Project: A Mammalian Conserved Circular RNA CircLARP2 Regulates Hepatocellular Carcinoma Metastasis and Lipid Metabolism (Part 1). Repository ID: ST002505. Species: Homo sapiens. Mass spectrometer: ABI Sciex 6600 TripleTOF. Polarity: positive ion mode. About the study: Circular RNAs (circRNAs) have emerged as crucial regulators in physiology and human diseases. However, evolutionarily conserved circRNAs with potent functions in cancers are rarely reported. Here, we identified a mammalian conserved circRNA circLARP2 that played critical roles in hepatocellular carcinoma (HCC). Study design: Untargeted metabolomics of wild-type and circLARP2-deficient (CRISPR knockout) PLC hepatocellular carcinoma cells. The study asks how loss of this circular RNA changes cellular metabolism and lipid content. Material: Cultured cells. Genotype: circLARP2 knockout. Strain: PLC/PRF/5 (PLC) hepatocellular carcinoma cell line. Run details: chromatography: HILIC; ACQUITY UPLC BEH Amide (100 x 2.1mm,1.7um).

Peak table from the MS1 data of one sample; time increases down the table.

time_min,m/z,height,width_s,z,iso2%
4.40,182.056,4.0e3,7,-,-
4.41,112.052,1.7e4,7,1,9
4.41,221.184,9.8e3,6,1,-
4.41,192.039,6.8e3,12,1,14
4.41,299.134,5.9e3,5,1,-
4.41,339.097,3.1e3,9,1,-
4.41,389.249,2.5e3,7,1,-
4.41,417.052,2.4e3,6,-,-
4.42,506.325,4.2e3,6,1,-
4.42,272.278,3.6e3,4,-,-
4.42,532.138,2.5e3,4,-,-
4.42,85.835,2.3e3,8,-,-
4.42,508.148,2.3e3,5,-,-
4.43,155.563,4.8e3,5,-,-
4.43,117.726,2.7e3,7,-,-
4.43,131.697,2.1e3,7,-,-
4.44,301.141,1.2e4,9,-,-
4.44,393.185,2.0e3,5,-,-
4.45,69.069,1.8e4,8,1,-
4.45,247.174,3.7e3,8,1,-
4.45,432.235,3.2e3,7,1,-
4.45,292.197,3.1e3,6,-,-
4.45,238.093,2.6e3,10,-,-
4.45,416.258,2.3e3,8,1,-
4.46,301.144,1.1e4,9,1,4
4.46,203.050,3.0e3,11,-,-
4.46,276.050,2.6e3,7,-,-
4.46,322.054,2.2e3,15,-,-
4.46,238.090,2.0e3,7,-,-
4.47,240.108,1.7e4,7,1,-
4.47,234.039,3.8e3,9,-,-
4.47,276.045,2.5e3,4,-,-
4.47,216.042,2.2e3,6,-,-
4.49,223.971,8.8e3,7,1,-
4.49,408.979,2.2e3,5,-,-
4.49,323.123,2.2e3,10,1,-
4.50,178.085,5.4e3,6,1,-
4.50,335.214,5.0e3,5,1,-
4.50,247.055,3.3e3,6,-,-
4.50,176.066,2.6e3,11,-,-
4.51,144.100,3.9e3,9,-,-
4.51,481.035,3.7e3,6,1,-
4.52,168.065,1.3e4,7,1,-
4.52,279.066,9.9e3,8,-,-
4.52,217.466,5.9e3,5,1,-
4.52,230.069,5.9e3,11,-,-
4.52,435.272,4.5e3,2,-,-
4.52,435.028,3.3e3,7,-,-
4.52,221.149,3.2e3,5,-,-
4.52,465.062,2.6e3,6,-,-
4.52,276.962,2.4e3,8,-,-
4.53,296.028,1.7e4,7,1,19
4.53,222.095,1.2e4,7,-,-
4.53,280.056,1.0e4,6,1,-
4.53,397.077,9.2e3,9,1,22
4.53,184.096,8.6e3,6,-,-
4.53,262.088,6.9e3,8,-,-
4.53,85.028,6.2e3,5,-,-
4.53,126.054,3.8e3,7,-,-
4.53,139.056,3.1e3,7,-,-
4.53,181.046,3.1e3,5,-,-
4.53,223.101,2.6e3,7,-,-
4.53,96.045,2.4e3,7,-,-
4.54,144.102,3.1e3,3,-,-
4.54,221.089,2.8e3,5,-,-
4.55,221.093,3.6e3,11,-,-
4.55,553.089,2.3e3,5,-,-
4.56,90.055,3.0e3,6,-,-
4.56,355.153,2.9e3,9,-,-
4.56,276.967,2.1e3,7,-,-
4.56,309.133,2.1e3,9,-,-
4.57,568.288,8.5e3,5,1,16
4.57,144.065,7.5e3,11,-,-
4.57,319.098,4.0e3,8,-,-
4.57,72.080,2.6e3,13,-,-
4.59,254.150,1.4e4,8,1,-
4.60,232.168,8.6e3,22,1,-
4.60,83.910,6.1e3,31,-,-
4.60,61.010,2.5e3,9,-,-
4.61,237.989,5.4e3,5,-,-
4.61,344.066,2.2e3,5,-,-
4.62,225.969,1.1e4,8,-,-
4.62,337.054,7.6e3,7,1,-
4.62,248.024,5.1e3,8,-,-
4.62,273.132,4.0e3,8,1,-
4.62,148.041,2.6e3,9,-,-
4.62,237.181,2.4e3,13,-,-
4.62,375.008,2.2e3,7,-,-
4.62,227.967,2.0e3,6,-,-
4.63,94.064,1.4e4,11,-,-
4.63,246.131,8.7e3,5,1,-
4.63,209.996,6.5e3,9,-,-
4.63,102.054,6.4e3,9,-,-
4.63,87.025,5.3e3,7,-,-
4.63,194.020,4.6e3,9,-,-
4.63,188.175,4.1e3,17,1,-
4.63,359.036,3.0e3,6,-,-
4.63,520.501,2.6e3,4,1,-
4.63,146.164,2.3e3,17,-,-
4.63,274.092,2.1e3,3,-,-
